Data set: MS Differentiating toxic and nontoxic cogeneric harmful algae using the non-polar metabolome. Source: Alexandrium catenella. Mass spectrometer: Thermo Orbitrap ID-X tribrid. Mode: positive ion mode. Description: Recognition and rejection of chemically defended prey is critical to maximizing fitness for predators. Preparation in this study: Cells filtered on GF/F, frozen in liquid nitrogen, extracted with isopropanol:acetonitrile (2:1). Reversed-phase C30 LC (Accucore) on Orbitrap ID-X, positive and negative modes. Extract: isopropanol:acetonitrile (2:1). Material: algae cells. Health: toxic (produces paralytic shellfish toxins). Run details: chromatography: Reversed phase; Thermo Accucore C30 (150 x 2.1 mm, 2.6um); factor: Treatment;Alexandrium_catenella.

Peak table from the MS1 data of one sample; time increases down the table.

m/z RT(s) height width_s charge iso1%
429.394 233 8.6e5 4 - -
823.087 233 4.9e5 4 - -
928.636 234 2.2e6 4 1 60
446.420 234 1.9e6 4 - -
728.567 234 1.5e6 4 1 46
727.534 234 1.2e6 3 - -
890.573 234 8.5e5 3 1 54
698.499 234 4.5e6 4 1 53
840.634 234 2.6e6 4 1 47
474.452 234 6.1e5 3 - -
950.617 234 5.4e5 3 - -
227.201 234 4.5e5 2 - -
768.578 235 1.9e6 4 1 51
782.593 235 8.7e5 4 - -
726.530 235 1.7e6 4 - -
573.488 235 9.7e5 4 1 48
810.073 235 5.1e5 3 2 51
858.645 235 4.3e5 6 1 40
726.588 236 2.1e6 4 1 44
706.541 236 1.5e6 3 1 52
683.465 236 1.5e6 3 1 40
814.583 236 1.3e6 4 2 120
767.484 236 6.2e5 3 1 50
552.462 236 6.1e5 4 1 39
405.213 236 5.6e5 50 1 36
478.389 236 6.7e5 4 - -
712.572 237 1.4e6 4 1 38
768.562 237 4.7e5 4 - -
698.568 237 9.2e5 3 1 49
816.635 237 6.4e5 3 1 47
862.604 237 4.4e5 3 1 67
952.666 238 2.6e6 4 1 63
839.528 238 1.9e6 4 1 57
987.601 238 1.4e6 3 1 54
675.492 238 9.2e5 4 1 46
861.510 238 5.2e5 5 1 58
488.431 238 4.4e5 2 1 28
935.589 238 4.0e5 4 1 58
806.569 239 2.6e6 4 1 48
516.462 239 1.0e6 3 1 27
528.573 239 6.0e5 3 - -
471.404 239 5.9e5 3 1 26
798.646 239 4.7e5 4 1 49
728.604 239 4.1e5 4 1 47
832.585 239 2.9e6 4 1 56
752.567 239 1.8e6 4 1 44
953.564 239 4.4e5 6 1 46
734.542 239 4.1e5 5 1 47
562.504 240 1.3e6 4 1 32
794.578 240 4.0e6 4 1 50
470.504 240 3.6e6 7 1 32
469.484 240 2.9e6 6 1 25
936.991 240 2.4e6 4 1 65
498.536 240 1.8e6 6 1 40
799.533 240 1.5e6 4 1 61
951.006 240 8.1e5 4 1 62
483.500 240 8.0e5 6 - -
540.583 240 7.9e5 4 1 30
522.597 240 7.4e5 4 1 36
1274.325 240 6.1e5 3 1 80
871.868 241 3.3e6 4 1 57
1296.307 241 1.5e6 3 1 90
447.428 241 4.1e6 5 1 29
860.588 241 1.4e6 4 1 65
941.527 241 1.0e6 4 1 72
882.615 241 8.3e5 5 1 55
625.551 241 6.7e5 6 1 36
1365.966 241 6.4e5 3 1 93
786.588 241 6.1e5 6 1 49
578.478 242 1.9e6 4 1 35
628.494 242 1.8e6 5 1 42
1007.873 242 9.5e5 3 1 62
654.509 242 7.3e5 4 1 54
754.583 242 1.7e6 4 1 53
815.724 242 1.2e6 8 1 65
744.562 242 9.9e5 5 1 44
583.433 242 8.3e5 4 1 40
808.651 242 5.1e5 4 1 47
823.604 243 4.4e6 4 1 49
809.589 243 2.8e6 4 1 46
633.449 243 6.9e5 4 1 44
749.518 243 4.7e5 4 1 45
776.565 243 4.0e5 4 - -
908.631 244 6.4e5 6 1 58
760.557 244 1.1e6 4 1 38
852.635 245 7.0e5 4 1 52
1194.818 245 1.1e6 4 1 92
944.719 245 6.0e5 4 1 86
1222.849 245 5.8e5 4 1 102
840.586 245 4.1e5 2 1 55
752.604 246 2.3e6 4 1 43
654.567 246 4.9e5 6 1 46
786.573 246 3.9e5 6 1 49
817.511 246 1.6e6 5 1 48
448.451 246 1.2e6 4 1 27
839.493 246 6.7e5 5 1 41
655.526 246 4.6e5 6 - -
672.552 246 4.5e5 4 1 32
676.491 246 3.9e5 5 1 50
588.499 247 2.7e6 4 1 37
